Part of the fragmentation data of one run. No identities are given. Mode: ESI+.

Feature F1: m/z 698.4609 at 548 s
698.460 999
226.948 65
695.446 60
696.465 54
696.407 32
662.434 30
389.239 28
696.952 27
655.238 26
661.426 23
158.963 22
679.106 21
695.314 20
115.075 19
157.103 19
695.384 18
239.016 17

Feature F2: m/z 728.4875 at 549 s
728.489 999
724.958 16
725.460 13
117.089 11
505.328 11
447.285 10
389.247 8
621.407 8
679.446 7
175.131 6
563.372 6

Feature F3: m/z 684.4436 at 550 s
684.444 999
680.934 49
661.447 43
681.429 36
661.948 32
662.448 17
681.936 16
366.134 15
87.044 14
389.249 12
505.323 9
447.291 9
226.949 9
661.363 9
648.922 9
367.141 9
338.101 8
679.449 8

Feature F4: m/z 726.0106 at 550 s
724.457 999
447.286 456
563.369 350
175.130 335
505.327 312
621.407 295
389.245 281
723.382 270
233.170 253
117.090 242
679.453 234
622.417 181
331.205 181
723.467 175
724.381 166
186.123 164
661.438 131
621.312 119

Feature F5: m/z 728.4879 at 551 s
728.488 999
447.286 11
505.326 10
389.246 8
117.089 8
621.412 7
725.463 7
563.367 7
175.130 6
679.446 6
724.952 5

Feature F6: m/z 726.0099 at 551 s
724.457 999
447.286 653
505.325 575
389.244 562
117.090 478
679.453 381
621.412 379
233.171 344
175.131 340
186.121 327
563.366 317
331.204 283
723.388 239
157.099 239
724.385 199
564.372 181
313.192 178
622.415 149

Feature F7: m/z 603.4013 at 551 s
603.400 999
601.402 74
601.462 51
582.372 39
581.046 35
600.431 34
600.385 26
583.368 24
473.290 22
365.123 22

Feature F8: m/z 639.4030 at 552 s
639.402 999
636.403 428
636.909 290
637.427 190
359.214 152
361.226 107
390.848 106
337.104 82
226.951 66
325.200 64
603.398 63
635.894 60
447.288 53
621.364 49
617.720 47
362.233 46
603.905 46
158.962 46

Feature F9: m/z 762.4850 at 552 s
728.488 999
728.990 810
729.493 429
729.990 102
184.071 86

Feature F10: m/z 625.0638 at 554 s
622.019 999
623.021 173
539.997 100
477.981 41

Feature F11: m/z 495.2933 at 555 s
495.293 999
493.318 150
158.962 138
493.651 132
226.946 88
453.255 84
90.975 68
451.237 48
400.834 41
492.261 30
240.920 27

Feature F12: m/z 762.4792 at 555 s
728.487 999
728.989 827
729.492 426
729.991 145
727.480 138
727.982 135
184.070 102
759.534 59
759.012 55

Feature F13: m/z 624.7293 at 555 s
622.019 999
623.021 168
539.997 101

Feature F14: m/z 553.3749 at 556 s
553.375 999
550.623 46
551.629 39
551.305 37
437.254 37
158.962 26
322.856 22

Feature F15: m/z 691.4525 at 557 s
691.451 999
688.770 402
688.439 400
688.100 334
689.448 163
689.103 157
226.947 64
655.342 60
689.769 41
672.189 36
666.754 33
101.057 29
216.918 28
337.100 27
657.411 27
668.742 26
175.131 26
689.541 25

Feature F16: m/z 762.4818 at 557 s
728.485 999
728.986 807
729.494 393
727.985 355
727.477 344
759.018 223
337.101 156
184.072 146
759.524 141
758.510 126
226.949 106
759.464 101
730.493 86
730.001 85
715.475 63
719.976 53
691.453 47
759.134 47

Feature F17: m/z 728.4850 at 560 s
728.486 999
726.971 41
726.475 32
725.449 26
726.780 23
661.430 21
679.456 19
662.451 16
480.807 14
725.781 14
725.539 14
337.105 13
414.296 12
447.285 12
621.413 11
726.699 11
663.437 10
389.247 10

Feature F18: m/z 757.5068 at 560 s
757.508 999
389.245 11
175.131 9
563.367 9
447.284 8
505.325 8
737.485 7
679.442 7
755.485 7
117.090 6
621.412 6
233.172 5
754.488 5
755.542 5

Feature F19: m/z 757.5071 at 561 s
757.507 999
447.284 10
505.324 10
117.088 9
563.367 9
389.241 8
175.131 7
621.409 7
737.490 6

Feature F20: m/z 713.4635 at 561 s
713.464 999
690.962 45
690.463 38
711.451 20
414.290 17
711.115 13
710.451 13
466.857 11
691.470 11
642.397 11
417.236 11
643.416 11
711.936 10
710.773 10
339.263 10
506.325 10
563.367 9
87.045 9

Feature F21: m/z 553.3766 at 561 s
553.373 999
550.612 94
437.254 78
551.340 78
216.918 57
226.951 52
551.638 38
300.873 34
90.976 33
505.246 33

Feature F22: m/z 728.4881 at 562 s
728.486 999
726.471 100
726.967 76
726.794 58
661.430 46
663.445 40
725.499 39
447.288 38
725.450 35
726.124 32
550.773 30
454.282 28
726.386 27
337.100 23
117.090 21
725.377 21
480.815 19
376.250 19

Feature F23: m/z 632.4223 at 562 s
632.418 999
629.733 361
629.397 317
226.948 242
630.067 208
630.406 135
158.963 70
630.733 55
629.481 51
630.466 38
630.141 21
371.238 20
611.404 19
629.334 19

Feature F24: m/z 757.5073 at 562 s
757.507 999
505.328 10
447.285 10
389.245 9
563.365 8
117.089 8
679.450 7
621.408 6
186.122 5

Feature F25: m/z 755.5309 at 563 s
447.286 999
563.366 860
505.326 774
621.410 732
117.089 728
389.245 703
679.451 567
175.130 498
186.122 465
233.171 451
157.103 385
157.117 348
737.491 344
751.807 342
331.203 320
752.480 305
313.195 294
753.798 287

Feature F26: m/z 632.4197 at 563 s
632.419 999
629.732 634
629.398 598
630.066 390
226.949 233
630.402 223
158.963 110
90.976 45
630.734 44
629.494 42
630.902 42
630.486 30
610.054 28
629.882 27
362.922 25

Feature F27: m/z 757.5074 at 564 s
757.507 999
505.325 9
447.286 9
563.367 8
389.243 8
621.406 8
117.090 7
679.450 6
175.130 6

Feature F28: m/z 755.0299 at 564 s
505.325 999
389.246 965
447.283 892
175.130 823
621.410 763
563.364 754
117.090 721
679.451 681
186.122 679
751.500 574
753.463 562
157.101 519
737.494 489
233.171 454
331.203 446
751.808 443
752.138 421
157.119 381

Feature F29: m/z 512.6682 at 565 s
512.668 999
509.574 474
510.997 141
107.966 137
158.961 137
510.573 128
422.825 104
400.829 100

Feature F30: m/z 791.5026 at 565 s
757.507 999
758.010 838
758.510 404
759.012 175
756.500 49

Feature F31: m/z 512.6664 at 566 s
512.669 999
509.573 378
510.663 105
510.583 103
128.950 94
203.106 80
400.840 77
177.046 72

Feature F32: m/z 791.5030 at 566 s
757.507 999
758.009 839
758.512 445
759.012 194
756.498 111
757.004 61
759.507 43

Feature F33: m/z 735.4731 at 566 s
735.476 999
732.127 267
732.465 245
731.790 217
732.795 106
117.089 69
733.127 67
731.456 51
108.086 47
175.129 44
157.119 43
733.470 43
226.945 34
357.269 34
733.426 30
664.451 28
699.868 28
389.249 27

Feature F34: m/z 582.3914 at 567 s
582.394 999
240.913 84
330.884 66
308.901 48
348.892 34
312.869 33
226.946 31
450.813 30
90.978 29
322.862 28
252.869 27
267.156 27
580.395 24
370.869 22
398.868 22
580.449 21

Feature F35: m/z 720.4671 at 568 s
720.471 999
717.446 390
717.108 388
716.784 267
717.789 234
718.126 138
717.535 106
718.455 63
558.786 58
718.802 56
718.422 51
718.545 49
700.427 47
693.104 41
490.809 41
540.784 35
658.432 32
451.231 30

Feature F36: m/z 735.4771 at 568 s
735.474 999
732.134 409
732.464 345
731.788 240
732.800 161
733.141 86
733.513 75
733.964 52
731.701 45
699.370 45
117.089 42
158.954 39
175.132 39
733.472 38
715.108 34
716.451 31
733.424 30
719.702 28

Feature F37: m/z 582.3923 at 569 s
582.394 999
330.880 42
240.914 27
348.893 20
308.902 19
312.876 18
580.655 16
580.394 15
226.949 15
242.916 14
158.961 13
300.882 12
121.098 10

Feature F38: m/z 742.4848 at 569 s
742.484 999
389.247 47
739.443 38
739.550 29
505.326 28
739.115 27
719.985 26
447.289 25
563.369 25
117.088 23
621.405 22
175.130 21
740.479 21
115.074 21
387.229 20
737.488 19
718.130 18
677.460 17

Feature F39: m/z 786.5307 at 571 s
786.527 999
757.505 37
758.009 24
505.328 13
756.508 13
783.571 11
621.403 11
186.124 11
756.997 10
175.131 10
447.285 8
233.174 8
117.089 8
389.243 8
563.367 8
783.490 7
717.493 7
371.238 6

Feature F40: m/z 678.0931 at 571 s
365.130 999
678.091 601
337.100 400
675.426 162
675.506 151
675.674 140
676.513 108
366.135 99
338.100 98
674.490 85
675.929 84
676.183 77
226.947 72
676.428 65
661.170 65
654.763 49
654.087 49
656.414 43

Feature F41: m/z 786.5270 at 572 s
786.527 999
447.285 10
505.328 10
621.404 9
563.368 9
389.243 9
175.130 8
117.088 7
679.453 6

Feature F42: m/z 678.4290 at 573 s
365.128 999
678.432 827
337.098 527
675.435 178
675.502 178
366.132 175
675.680 164
338.101 117
676.509 113
675.931 113
676.417 82
158.960 71
676.190 67
226.946 65
324.196 52
657.087 47
216.919 46
654.424 44

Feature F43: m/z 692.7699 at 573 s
692.770 999
226.946 204
661.439 146
321.235 142
689.463 130
158.962 119
690.453 116
671.085 104
690.964 104
661.935 99
661.903 96
623.384 85
655.838 80
90.974 79
216.921 71
357.273 65
690.189 62
552.529 60

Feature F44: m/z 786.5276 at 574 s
786.527 999
447.285 11
563.366 9
117.089 8
389.244 8
505.325 8
621.409 8
679.447 7
175.131 7
737.488 6
186.120 6

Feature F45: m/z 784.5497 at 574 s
447.284 999
505.324 855
563.367 787
621.408 773
389.243 683
679.447 634
737.486 604
186.121 592
781.162 581
780.826 562
781.502 489
117.089 485
175.131 460
622.409 311
233.170 309
313.192 300
564.368 275
331.203 268

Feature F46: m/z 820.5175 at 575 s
786.527 999
787.029 888
787.530 532
788.030 190
788.531 43

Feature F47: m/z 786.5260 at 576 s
786.526 999
447.285 10
505.325 9
563.364 9
389.244 8
679.447 8
175.130 7
621.407 7
737.486 5

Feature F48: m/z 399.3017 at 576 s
399.301 999
261.104 35
311.285 33
397.284 32
129.985 32

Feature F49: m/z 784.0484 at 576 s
505.324 999
447.282 892
621.408 849
563.367 835
389.242 799
780.824 705
679.445 703
117.089 669
175.131 619
186.121 575
737.486 565
781.499 490
781.164 444
780.475 401
157.101 384
233.172 380
313.194 340
622.404 314

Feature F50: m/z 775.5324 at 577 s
117.089 999
447.284 956
563.366 817
505.324 805
389.244 710
621.406 583
679.448 563
737.483 446
157.101 392
772.003 365
448.287 342
773.475 333
175.130 330
772.508 303
772.801 291
564.372 286
186.121 280
233.171 269

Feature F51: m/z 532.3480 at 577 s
532.346 999
191.060 28
226.948 28
529.363 24
447.286 23
409.263 22
90.975 20
505.319 19
129.987 18
389.242 18
240.909 17

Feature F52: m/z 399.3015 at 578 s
399.302 999
397.281 65
261.109 45
129.985 30

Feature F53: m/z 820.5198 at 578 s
786.525 999
787.028 971
787.529 508
788.033 178
786.016 56
785.519 55
788.527 46

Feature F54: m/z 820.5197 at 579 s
786.526 999
787.027 896
787.529 509
788.031 184
785.516 95
786.021 50
788.533 46

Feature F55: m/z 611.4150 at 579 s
611.413 999
609.298 47
337.096 39
609.383 36
423.356 34
226.949 23
609.629 20
270.972 20

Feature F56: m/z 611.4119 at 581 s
611.413 999
609.300 45
158.961 36
609.390 34
423.353 32
337.101 20
609.457 19
226.949 16

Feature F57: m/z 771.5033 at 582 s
771.503 999
226.947 74
748.497 25
679.447 22
389.242 18
117.089 17
563.368 16
447.287 16
175.132 14
362.922 14
505.321 13
737.485 13
115.074 13
158.963 12
751.819 12
621.407 12
749.007 11
233.176 10

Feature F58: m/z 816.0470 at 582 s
816.048 999
786.526 215
787.028 139
814.507 79
814.171 47
787.532 46
785.520 27
786.027 19
226.947 15
788.024 15
812.508 14
813.524 13
505.326 13
677.458 11
621.414 10
786.946 10
447.280 10
563.373 10

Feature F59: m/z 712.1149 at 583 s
712.116 999
708.452 166
708.939 136
414.291 114
690.431 112
709.191 101
709.469 99
708.676 92
643.421 82
688.110 79
420.853 78
677.355 71
399.202 70
466.848 67
458.828 59
677.841 59
688.441 59
691.104 57

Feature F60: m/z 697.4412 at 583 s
697.443 999
226.947 343
158.961 169
695.470 147
673.770 132
673.430 114
694.953 67
694.452 64
695.712 64
679.167 62
695.219 61
490.816 56
695.939 54
679.431 48
693.473 48
218.913 43
694.754 42

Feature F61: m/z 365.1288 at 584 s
90.975 999
365.128 923
158.961 489
226.948 249
300.880 65
222.903 52

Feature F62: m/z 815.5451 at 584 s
815.546 999
505.325 13
786.526 12
447.288 11
737.488 9
621.405 9
787.022 8
117.089 7
389.244 7
175.130 7
563.362 6
679.453 6
157.122 5

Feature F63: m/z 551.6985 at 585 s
551.696 999
216.918 36
437.256 36
158.964 30
549.353 30
438.254 28
337.099 27
226.940 26
505.247 26

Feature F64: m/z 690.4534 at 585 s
690.456 999
226.946 86
688.438 55
625.413 51
688.105 48
216.917 36
687.440 34
655.354 27
644.426 26
688.771 22
352.891 20
669.427 19
687.173 19
687.514 18
644.086 17
686.677 17
322.854 17

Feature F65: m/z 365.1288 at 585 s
365.129 999
90.976 905
158.961 482
226.949 188
184.886 63
163.029 53
243.096 48

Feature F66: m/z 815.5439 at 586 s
815.545 999
447.286 12
505.324 12
563.366 9
679.448 8
621.403 7
389.243 7
186.119 7
175.129 6
737.486 6
157.101 5

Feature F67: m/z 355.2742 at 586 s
355.275 999
90.977 114
80.946 54
216.917 44

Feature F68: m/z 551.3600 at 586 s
551.360 999
389.246 15
435.243 14
437.254 13
158.959 12
447.287 12
337.098 11
338.102 9
409.263 9
505.239 8
226.948 8

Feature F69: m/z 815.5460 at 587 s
815.546 999
447.285 11
505.324 11
621.407 9
679.444 9
389.243 8
563.366 8
737.485 7
175.129 7
117.089 6
186.121 5

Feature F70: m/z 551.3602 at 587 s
551.360 999
437.259 19
447.284 10
158.962 8
117.089 7
409.258 6
389.245 6
467.801 6
240.912 6
438.274 6
337.090 5
322.859 5
505.329 5

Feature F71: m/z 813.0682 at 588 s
621.406 999
447.285 979
505.322 974
389.243 850
679.445 799
563.364 742
175.130 714
117.089 630
737.488 586
186.120 516
622.410 491
795.528 433
331.202 380
680.450 380
157.101 362
215.143 356
233.170 330
448.286 326

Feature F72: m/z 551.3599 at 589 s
551.359 999
447.279 9
389.243 7
437.256 6
505.325 6
438.254 5
117.090 5

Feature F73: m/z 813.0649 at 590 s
505.322 999
447.285 979
563.364 887
621.404 847
679.446 820
117.090 759
389.243 620
737.487 566
186.120 465
175.131 435
157.100 399
795.524 349
331.200 316
564.371 300
215.141 298
157.117 297
622.412 280
738.491 270

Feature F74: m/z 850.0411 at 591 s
815.544 999
816.045 758
816.547 392
817.049 168
815.040 57
817.549 52
814.538 46

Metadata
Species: Homo sapiens
Instrument: impact
Sample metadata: method: C18 reverse phase, positive ESI, Bruker Maxis Impact; clinical group: healthy; material: feces; extract: methanol-water (1:1)
Data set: SEED Grants - - Fecal
Tags: GNPS, SEED Grants, Metabolomics, Fecal
Repository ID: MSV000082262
